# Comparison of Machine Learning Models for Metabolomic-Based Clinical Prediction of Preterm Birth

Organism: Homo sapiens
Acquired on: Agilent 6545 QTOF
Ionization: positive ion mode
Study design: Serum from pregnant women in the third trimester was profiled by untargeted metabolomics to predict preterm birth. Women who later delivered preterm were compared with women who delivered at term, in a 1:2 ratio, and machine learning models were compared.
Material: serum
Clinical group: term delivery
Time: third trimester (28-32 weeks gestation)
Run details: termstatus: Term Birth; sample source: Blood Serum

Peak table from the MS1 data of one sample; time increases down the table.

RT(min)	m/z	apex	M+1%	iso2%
4.68	400.219	7.8e2	-	-
4.69	622.355	1.2e3	-	-
4.69	671.876	9.6e2	-	-
4.69	279.119	8.2e2	-	-
4.69	207.099	3.7e3	14	-
4.69	372.258	1.2e3	-	-
4.69	175.073	8.0e2	-	-
4.70	774.942	1.5e3	-	-
4.70	708.916	7.7e2	-	-
4.70	369.198	7.4e2	-	-
4.70	283.151	5.1e3	-	-
4.70	699.441	2.5e3	35	-
4.70	719.408	2.4e3	63	-
4.70	143.036	1.7e3	-	-
4.70	350.224	1.7e3	-	-
4.70	471.736	1.6e3	47	-
4.70	750.425	1.1e3	-	-
4.70	670.881	8.5e2	-	-
4.70	672.376	7.4e2	-	-
4.71	257.135	2.7e3	-	-
4.71	267.120	2.6e3	-	-
4.71	728.413	2.1e3	39	-
4.71	783.947	1.8e3	-	-
4.71	143.118	1.5e3	-	-
4.71	727.410	1.3e3	57	-
4.71	782.944	1.1e3	-	-
4.71	261.157	1.1e3	-	-
4.71	291.080	1.0e3	-	-
4.71	335.135	4.3e3	18	-
4.71	163.549	3.3e3	18	-
4.71	103.054	1.9e3	-	-
4.71	452.735	1.3e3	56	-
4.71	211.057	7.5e2	-	-
4.72	386.203	4.6e3	22	-
4.72	283.114	1.2e3	-	-
4.72	805.960	9.5e2	49	-
4.72	697.424	9.4e2	71	-
4.72	364.221	8.9e2	-	-
4.72	189.053	7.3e2	-	-
4.72	350.726	7.2e2	-	-
4.72	569.313	3.2e3	26	-
4.72	728.914	1.4e3	-	-
4.72	564.354	7.8e2	59	-
4.72	680.389	7.4e2	-	-
4.73	775.444	1.8e3	58	-
4.73	783.444	9.1e2	-	-
4.73	643.371	8.7e2	-	-
4.73	587.836	8.1e2	-	-
4.73	750.928	7.3e2	-	-
4.74	219.098	2.0e3	-	-
4.74	830.476	1.8e3	-	-
4.74	784.448	1.6e3	32	-
4.74	806.460	9.4e2	50	-
4.74	427.740	9.2e2	-	-
4.74	301.161	9.1e2	-	-
4.74	411.495	1.3e3	75	-
4.74	616.738	9.6e2	55	-
4.74	734.421	8.5e2	-	-
4.74	320.463	7.7e2	-	-
4.75	608.756	2.0e3	60	-
4.75	921.429	1.5e3	-	-
4.75	216.099	1.1e3	-	-
4.75	238.143	9.9e2	-	-
4.75	784.950	7.1e2	73	-
4.75	597.766	2.5e3	51	-
4.75	461.218	1.4e3	41	-
4.75	831.479	1.2e3	-	-
4.75	587.337	1.0e3	-	-
4.75	733.423	9.0e2	-	-
4.75	638.381	7.9e2	-	-
4.75	861.995	7.6e2	-	-
4.76	839.481	1.8e3	52	-
4.76	576.348	7.2e2	-	-
4.76	677.397	3.9e3	43	-
4.76	544.711	1.1e3	47	-
4.76	416.749	9.3e2	66	-
4.76	451.217	7.4e2	-	-
4.76	536.730	7.4e2	66	-
4.77	525.739	2.4e3	56	-
4.77	383.129	1.9e3	-	-
4.77	363.477	1.7e3	48	-
4.77	592.344	1.6e3	45	-
4.77	554.249	1.2e3	69	-
4.77	251.174	7.2e2	-	-
4.77	126.091	1.0e3	-	-
4.77	791.456	8.1e2	98	-
4.78	405.758	1.7e3	50	-
4.78	830.977	1.5e3	-	-
4.78	382.484	8.5e2	61	-
4.78	495.275	8.5e2	-	-
4.78	726.414	8.5e2	-	-
4.78	424.732	7.1e2	-	-
4.78	255.120	4.3e3	14	-
4.78	131.001	7.9e2	-	-
4.78	781.950	7.7e2	-	-
4.79	391.192	2.3e3	16	-
4.79	791.996	9.5e2	-	-
4.80	306.205	2.1e3	-	-
4.80	655.279	1.6e3	61	-
4.80	414.234	1.5e3	-	-
4.80	685.356	8.0e2	-	-
4.80	685.101	7.6e2	63	-
4.80	839.982	1.4e3	-	-
4.80	449.837	8.0e2	72	-
4.80	917.027	7.6e2	121	-
4.81	864.407	3.9e3	41	-
4.81	432.707	1.7e3	46	-
4.81	666.269	1.7e3	67	-
4.81	676.668	1.4e3	120	-
4.81	886.010	1.3e3	-	-
4.81	345.150	1.2e3	-	-
4.81	301.457	9.6e2	-	-
4.81	792.199	9.3e2	-	-
4.81	642.870	9.1e2	-	-
4.81	896.017	8.2e2	65	-
4.81	810.505	8.2e2	-	-
4.81	211.142	7.6e2	-	-
4.81	282.159	1.1e3	-	-
4.81	451.680	9.7e2	61	-
4.81	565.224	7.6e2	57	-
4.82	251.126	3.1e3	13	-
4.82	951.050	1.3e3	36	-
4.82	161.057	9.3e2	-	-
4.82	845.489	8.9e2	-	-
4.82	886.512	1.7e3	56	-
4.82	941.544	1.6e3	-	-
4.82	895.014	1.5e3	-	-
4.82	215.125	1.2e3	-	-
4.83	613.339	1.7e3	32	-
4.83	580.345	1.6e3	49	-
4.83	475.323	1.5e3	-	-
4.83	527.817	1.3e3	-	-
4.83	655.734	1.1e3	-	-
4.83	144.549	9.5e2	-	-
4.83	95.085	1.5e3	-	-
4.83	318.163	1.4e3	-	-
4.83	212.124	8.2e2	-	-
4.84	788.465	2.5e3	-	-
4.84	950.549	1.7e3	52	-
4.84	224.125	1.6e3	-	-
4.84	895.516	1.4e3	-	-
4.84	195.149	1.2e3	-	-
4.84	416.283	1.0e3	-	-
4.84	949.547	1.0e3	69	-
4.84	461.794	9.8e2	-	-
4.84	894.014	9.6e2	96	-
4.84	753.938	9.3e2	122	-
4.84	140.546	8.8e2	-	-
4.84	311.079	7.8e2	-	-
4.84	105.070	7.6e2	-	-
4.85	123.080	2.7e3	-	-
4.85	483.274	1.8e3	57	-
4.85	942.045	1.2e3	-	-
4.85	455.261	1.2e3	-	-
4.85	698.405	1.1e3	74	-
4.85	263.086	9.7e2	-	-
4.85	109.101	7.3e2	-	-
4.85	219.122	7.2e2	-	-
4.85	957.572	3.8e3	48	-
4.85	151.075	1.4e3	-	-
4.85	837.483	9.2e2	-	-
4.85	692.412	7.7e2	-	-
4.85	956.556	7.2e2	62	-
4.85	184.133	7.2e2	-	-
4.86	201.111	2.7e3	-	-
4.86	310.154	1.1e3	-	-
4.86	137.059	8.3e2	-	-
4.86	902.020	7.7e2	125	-
4.86	247.054	7.6e2	-	-
4.86	893.018	7.6e2	-	-
4.86	844.491	7.3e2	-	-
4.86	172.133	1.5e3	-	-
4.86	789.463	1.3e3	-	-
4.86	212.125	8.9e2	-	-
4.87	846.506	5.3e3	46	-
4.87	225.109	4.6e3	10	-
4.87	538.808	1.9e3	-	-
4.87	461.292	1.6e3	-	-
4.87	298.154	1.5e3	-	-
4.87	942.546	1.2e3	-	-
4.87	472.283	1.2e3	-	-
4.87	998.081	9.2e2	-	-
4.87	229.104	4.7e3	10	-
4.87	352.164	2.1e3	22	-
4.87	809.472	1.3e3	-	-
4.87	749.446	7.9e2	-	-
4.88	372.224	1.9e3	-	-
4.88	226.076	9.6e2	-	-
4.88	525.302	1.5e3	30	-
4.89	181.083	4.7e3	-	-
4.89	294.123	8.9e2	-	-
4.89	997.078	8.7e2	168	-
4.90	253.104	5.0e3	10	-
4.90	315.136	1.7e3	-	-
4.90	528.319	8.7e2	-	-
4.90	317.156	2.5e3	-	-
4.90	594.343	2.2e3	-	-
4.90	140.107	1.3e3	-	-
4.90	182.088	1.1e3	-	-
4.90	257.135	9.5e2	-	-
